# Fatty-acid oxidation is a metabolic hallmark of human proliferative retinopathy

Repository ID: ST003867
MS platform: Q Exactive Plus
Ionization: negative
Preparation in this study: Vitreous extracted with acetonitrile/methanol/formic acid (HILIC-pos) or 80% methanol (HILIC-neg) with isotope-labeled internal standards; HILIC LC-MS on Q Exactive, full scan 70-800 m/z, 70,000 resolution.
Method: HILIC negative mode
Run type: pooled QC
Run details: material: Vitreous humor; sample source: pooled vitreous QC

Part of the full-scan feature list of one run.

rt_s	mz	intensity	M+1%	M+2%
502	142.999	6.2e5	-	-
502	240.871	2.1e5	-	-
502	254.020	2.1e5	-	-
503	237.871	1.7e5	-	-
505	108.996	8.9e5	-	-
505	95.980	5.6e5	-	-
505	255.018	1.9e5	-	-
505	238.870	1.8e5	-	-
505	135.030	1.6e6	-	-
505	142.999	7.4e5	-	-
505	117.019	5.6e5	4	-
505	135.045	2.5e5	11	-
505	179.035	6.3e5	16	-
505	142.020	4.0e5	-	-
506	213.074	1.7e5	-	-
506	89.024	1.8e6	-	-
506	172.950	3.5e5	-	-
507	121.030	1.2e6	-	-
507	108.996	8.8e5	-	-
507	142.999	8.4e5	-	-
508	212.086	2.4e5	-	-
508	212.067	1.7e5	-	-
509	112.937	7.6e5	-	-
509	254.982	4.3e5	-	-
510	142.020	3.9e5	-	-
510	611.148	6.4e5	30	12
510	305.571	3.1e5	-	-
510	108.996	8.7e5	-	-
510	142.999	7.3e5	-	-
511	305.069	1.4e6	-	-
511	172.951	3.5e5	-	-
511	175.036	1.9e5	-	-
512	99.009	4.8e5	-	-
512	175.036	1.9e5	-	-
512	115.004	4.7e5	-	-
513	121.030	7.9e5	-	-
513	172.951	3.4e5	-	-
514	127.001	7.0e5	-	-
514	212.067	1.8e5	-	-
515	135.030	1.5e6	-	-
515	89.025	1.5e6	-	-
515	119.017	6.5e5	-	-
515	175.036	1.9e5	-	-
515	142.020	3.9e5	-	-
516	96.970	1.3e6	-	-
516	115.004	4.9e5	-	-
517	108.996	8.3e5	-	-
517	172.950	3.7e5	-	-
517	212.065	2.3e5	-	-
518	142.999	7.8e5	-	-
518	471.159	1.6e6	26	-
519	174.947	9.4e5	-	-
519	116.929	4.6e5	-	-
519	78.959	1.0e6	-	-
519	142.020	4.0e5	-	-
519	108.996	8.1e5	-	-
519	121.030	7.0e5	-	-
519	117.019	5.4e5	-	-
519	133.014	2.4e5	-	-
519	178.973	1.6e5	-	-
522	212.067	1.8e5	-	-
522	121.030	6.4e5	-	-
522	116.929	4.9e5	-	-
523	142.999	7.4e5	-	-
524	108.996	7.5e5	-	-
524	155.947	8.5e5	-	-
525	121.030	6.5e5	-	-
525	96.970	9.1e5	-	-
526	108.996	8.1e5	-	-
527	116.929	6.3e5	-	-
527	212.067	2.0e5	-	-
527	173.961	1.6e5	-	-
527	135.030	1.6e6	-	-
527	176.043	1.3e6	-	-
527	142.999	7.9e5	-	-
527	129.019	3.7e5	-	-
527	121.030	6.7e5	-	-
527	95.980	5.6e5	-	-
528	172.964	3.9e5	-	-
528	212.084	2.3e5	-	-
529	135.030	1.5e6	-	-
529	142.999	7.6e5	-	-
531	175.036	2.0e5	-	-
531	121.030	6.4e5	-	-
531	172.951	4.0e5	-	-
532	89.024	1.6e6	-	-
532	77.970	1.7e5	-	-
532	89.024	1.7e6	-	-
532	95.980	5.8e5	-	-
532	106.023	2.1e5	-	-
533	116.929	6.7e5	-	-
533	175.036	1.8e5	-	-
533	142.999	7.7e5	-	-
534	115.040	2.6e5	-	-
534	121.030	6.5e5	-	-
534	95.980	5.9e5	-	-
534	175.036	1.9e5	-	-
535	212.085	2.1e5	-	-
535	108.996	7.9e5	-	-
536	172.951	3.9e5	-	-
536	142.020	3.4e5	-	-
537	89.025	1.3e6	-	-
537	135.030	1.3e6	-	-
538	212.086	2.1e5	-	-
538	172.951	4.5e5	-	-
538	142.020	3.3e5	-	-
539	213.074	1.6e5	-	-
539	135.030	1.3e6	-	-
539	142.999	6.7e5	-	-
541	142.999	7.6e5	-	-
541	115.004	4.4e5	-	-
541	172.951	3.8e5	-	-
541	142.020	3.2e5	-	-
542	155.947	9.7e5	-	-
543	172.952	4.1e5	-	-
543	117.019	4.9e5	-	-
544	142.020	2.9e5	-	-
544	175.036	1.9e5	-	-
545	135.030	1.3e6	-	-
546	89.024	1.5e6	5	-
546	142.999	6.7e5	-	-
547	195.906	3.6e5	-	-
547	127.001	6.2e5	-	-
547	272.883	4.4e5	-	-
547	117.929	2.2e5	-	-
547	108.996	7.3e5	-	-
547	142.020	3.2e5	-	-
547	175.037	1.7e5	-	-
548	212.088	1.7e5	-	-
549	138.020	2.6e5	-	-
550	418.105	6.2e5	-	-
550	142.999	6.3e5	-	-
550	106.023	1.9e5	-	-
550	89.025	1.3e6	-	-
551	135.030	1.2e6	-	-
552	117.019	5.1e5	-	-
553	89.025	1.5e6	-	-
553	142.999	6.8e5	-	-
553	313.042	3.2e5	-	-
553	73.029	1.8e5	-	-
554	89.024	1.7e6	-	-
554	135.030	1.4e6	-	-
554	116.929	1.0e6	-	-
555	142.999	6.8e5	-	-
556	89.024	1.7e6	-	-
556	172.951	4.5e5	-	-
556	233.978	2.7e5	-	-
556	212.065	2.2e5	-	-
556	142.020	3.4e5	-	-
556	212.067	1.8e5	-	-
556	172.951	3.8e5	-	-
557	175.036	1.8e5	-	-
557	142.020	2.9e5	-	-
559	142.020	3.2e5	-	-
559	218.964	3.1e5	-	-
559	135.030	1.3e6	-	-
559	117.019	4.7e5	4	-
559	140.986	2.1e5	-	-
560	176.043	1.2e6	-	-
560	142.999	6.4e5	-	-
560	291.021	2.3e5	-	-
560	172.951	4.5e5	-	-
560	136.991	4.1e5	-	-
560	175.035	2.0e5	-	-
561	172.952	4.6e5	-	-
561	352.038	2.8e5	-	-
561	212.067	2.2e5	-	-
561	175.036	1.8e5	-	-
561	121.030	6.1e5	-	-
562	212.084	2.0e5	-	-
563	142.999	6.5e5	5	-
563	142.020	3.0e5	-	-
563	121.030	5.8e5	-	-
564	135.030	1.2e6	-	-
564	172.952	4.0e5	-	-
564	142.020	2.8e5	-	-
564	133.014	2.7e5	-	-
564	155.947	9.4e5	-	-
565	142.999	6.1e5	-	-
565	133.014	2.5e5	-	-
566	119.017	5.6e5	-	-
566	175.036	1.7e5	-	-
566	212.066	1.8e5	-	-
566	234.976	2.0e5	-	-
567	156.944	6.5e5	-	-
567	135.030	1.1e6	-	-
567	116.929	6.6e5	-	-
570	234.922	1.2e6	-	-
570	293.891	5.1e5	-	-
570	156.002	2.6e5	-	-
570	142.020	2.5e5	-	-
571	135.030	1.1e6	6	-
571	142.999	6.2e5	-	-
571	172.950	4.6e5	-	-
571	214.969	2.1e5	-	-
571	121.030	6.5e5	-	-
571	293.945	2.8e5	-	-
571	310.036	2.2e5	-	-
571	294.943	2.1e5	-	-
571	95.980	5.8e5	-	-
572	115.004	3.6e5	-	-
572	142.020	2.7e5	-	-
572	173.961	1.8e5	-	-
572	175.036	1.7e5	-	-
573	135.030	1.1e6	-	-
573	233.924	1.8e6	-	-
573	312.988	2.2e5	15	-
574	370.869	7.7e5	-	-
574	95.980	5.6e5	-	-
574	155.947	1.0e6	17	-
574	142.999	5.5e5	-	-
574	312.899	3.5e5	-	-
574	294.889	3.3e5	-	-
574	212.067	1.7e5	-	-
574	292.946	1.7e6	-	-
574	135.030	1.1e6	-	-
574	89.024	1.5e6	-	-
574	330.998	5.6e5	-	-
574	108.996	5.5e5	-	-
574	311.902	4.6e5	-	-
574	234.929	2.5e5	-	-
574	345.014	2.4e5	-	-
574	212.086	2.0e5	-	-
575	96.977	3.5e5	-	-
575	313.931	3.4e5	-	-
575	208.935	2.8e5	-	-
575	372.866	1.8e5	-	-
575	115.040	2.1e5	-	-
575	135.030	1.0e6	-	-
575	87.009	7.0e5	-	-
575	371.869	1.7e5	-	-
576	129.019	1.3e6	-	-
576	212.065	3.1e5	-	-
576	172.951	4.1e5	-	-
576	235.954	2.7e5	-	-
576	133.014	2.6e5	-	-
577	401.079	1.0e6	30	6
577	85.029	8.8e5	-	-
577	108.996	5.4e5	-	-
578	205.036	7.6e5	-	-
578	116.072	1.7e5	-	-
578	175.025	1.6e5	-	-
578	191.007	1.3e6	-	-
579	111.012	4.0e5	-	-
579	191.004	7.9e5	-	-
580	101.024	2.9e5	-	-
580	103.040	1.7e5	-	-
580	192.032	2.4e5	-	-
581	486.316	2.2e5	-	-
582	111.005	5.2e5	-	-
582	111.013	4.6e5	-	-
582	111.014	1.9e5	-	-
582	191.034	1.4e6	-	-
583	405.029	3.2e5	-	-
583	147.030	1.6e6	-	-
583	175.013	1.9e5	-	-
584	130.999	1.2e6	-	-
584	154.999	9.0e5	-	-
584	213.002	9.0e5	-	-
584	250.987	3.3e5	-	-
584	294.994	5.1e5	-	-
584	288.988	2.4e5	-	-
585	217.003	1.1e6	-	-
585	113.013	5.3e5	-	-
585	111.013	5.2e5	-	-
586	130.023	5.9e5	-	-
586	88.012	4.3e5	-	-
587	214.081	1.8e5	-	-
588	390.254	1.8e5	-	-
588	142.020	2.6e5	-	-
588	130.023	4.0e5	-	-
589	253.075	1.8e5	-	-
589	192.014	3.2e5	-	-
589	89.024	1.6e6	-	-
589	99.006	2.1e5	-	-
589	190.995	2.0e5	-	-
590	213.074	1.6e5	-	-
590	108.996	5.7e5	-	-
590	190.990	2.1e5	-	-
591	468.287	2.8e5	-	-
591	115.040	2.3e5	-	-
591	402.082	1.7e5	-	-
592	105.019	1.6e6	-	-
592	172.965	2.2e5	-	-
592	116.072	2.0e5	-	-
592	190.993	2.5e5	-	-
592	191.050	1.9e5	-	-
592	111.013	2.5e5	-	-
593	241.051	1.8e5	-	-
594	212.064	2.9e5	-	-
594	120.022	1.7e5	-	-
594	172.950	4.8e5	-	-
594	89.024	1.4e6	-	-
594	133.014	3.2e5	-	-
595	191.013	9.7e5	-	-
595	136.991	4.7e5	-	-
595	156.991	1.9e5	-	-
595	172.950	4.9e5	-	-
595	212.064	3.7e5	-	-
595	512.331	3.6e5	-	-
595	99.009	2.6e5	-	-
595	494.302	2.1e5	-	-
595	103.004	2.0e5	-	-
595	272.883	1.7e5	-	-
596	117.019	5.3e5	-	-
596	165.020	2.6e5	-	-
596	187.973	2.2e5	-	-
596	73.029	1.7e5	-	-
597	168.963	1.6e5	-	-
597	115.004	3.3e5	-	-
597	71.014	1.9e5	-	-
597	131.035	1.7e5	-	-
597	89.024	1.4e6	-	-
597	129.019	1.1e6	-	-
597	212.085	2.2e5	-	-
597	172.952	4.0e5	-	-
598	129.019	1.3e6	-	-
598	77.970	1.8e5	-	-
599	108.996	5.3e5	-	-
599	96.976	2.9e5	-	-
599	142.020	1.9e5	-	-
599	89.024	1.3e6	-	-
599	95.980	6.0e5	-	-
599	119.017	5.3e5	-	-
599	142.999	4.9e5	-	-
599	194.906	6.6e5	-	-
600	85.030	1.6e6	-	-
600	89.024	1.6e6	-	-
600	135.030	9.1e5	-	-
600	116.929	4.8e5	-	-
600	274.060	2.3e5	-	-
601	246.940	3.0e5	-	-
601	254.020	1.7e5	-	-
601	186.974	1.6e6	-	-
601	537.344	1.7e5	-	-
602	142.999	4.7e5	-	-
603	99.009	2.5e5	-	-
603	212.085	2.0e5	-	-
603	175.013	1.8e5	-	-
603	177.047	2.0e5	-	-
604	89.025	1.1e6	-	-
604	142.999	4.8e5	-	-
604	196.994	5.4e5	-	-
605	176.043	1.1e6	-	-
605	155.947	1.0e6	-	-
605	156.944	7.2e5	-	-
605	172.950	4.9e5	-	-
605	212.065	2.1e5	-	-
605	142.999	4.2e5	-	-
606	85.030	1.3e6	-	-
607	89.025	1.1e6	-	-
608	175.051	1.6e5	-	-
608	129.020	1.7e6	-	-
608	135.030	8.5e5	-	-
610	111.009	7.5e5	-	-
610	172.951	4.9e5	-	-
610	71.014	2.0e5	-	-
610	215.074	1.9e5	-	-
610	313.042	2.6e5	-	-
611	89.024	1.4e6	-	-
611	135.030	8.3e5	-	-
611	142.999	4.3e5	-	-
612	142.020	2.6e5	-	-
612	89.024	1.4e6	-	-
612	95.980	5.9e5	-	-
612	254.961	2.9e5	-	-
612	120.022	1.6e5	-	-
612	135.030	8.8e5	-	-
612	99.009	2.5e5	-	-
612	116.072	1.8e5	-	-
612	111.009	6.0e5	-	-
613	89.024	1.4e6	-	-
613	95.980	5.7e5	-	-
613	192.070	1.6e5	-	-
615	108.996	4.2e5	-	-
615	89.024	1.5e6	-	-
618	89.024	1.4e6	-	-
618	172.951	4.6e5	-	-
618	142.999	4.6e5	-	-
620	155.947	1.1e6	-	-
620	135.030	9.2e5	-	-
620	129.020	2.7e5	-	-
621	120.022	2.1e5	-	-
621	95.980	6.2e5	-	-
622	266.046	2.6e5	20	-
622	286.105	1.6e5	-	-
623	311.039	5.5e5	-	-
623	212.086	2.0e5	-	-
623	89.024	1.5e6	-	-
623	135.030	7.6e5	-	-
623	115.040	2.2e5	-	-
624	135.030	7.9e5	-	-
624	121.030	5.0e5	10	-
624	136.991	4.5e5	-	-
625	172.964	5.3e5	-	-
625	172.950	5.2e5	-	-
626	172.952	4.7e5	-	-
627	89.024	1.6e6	-	-
627	212.065	1.9e5	-	-
630	142.999	3.7e5	-	-
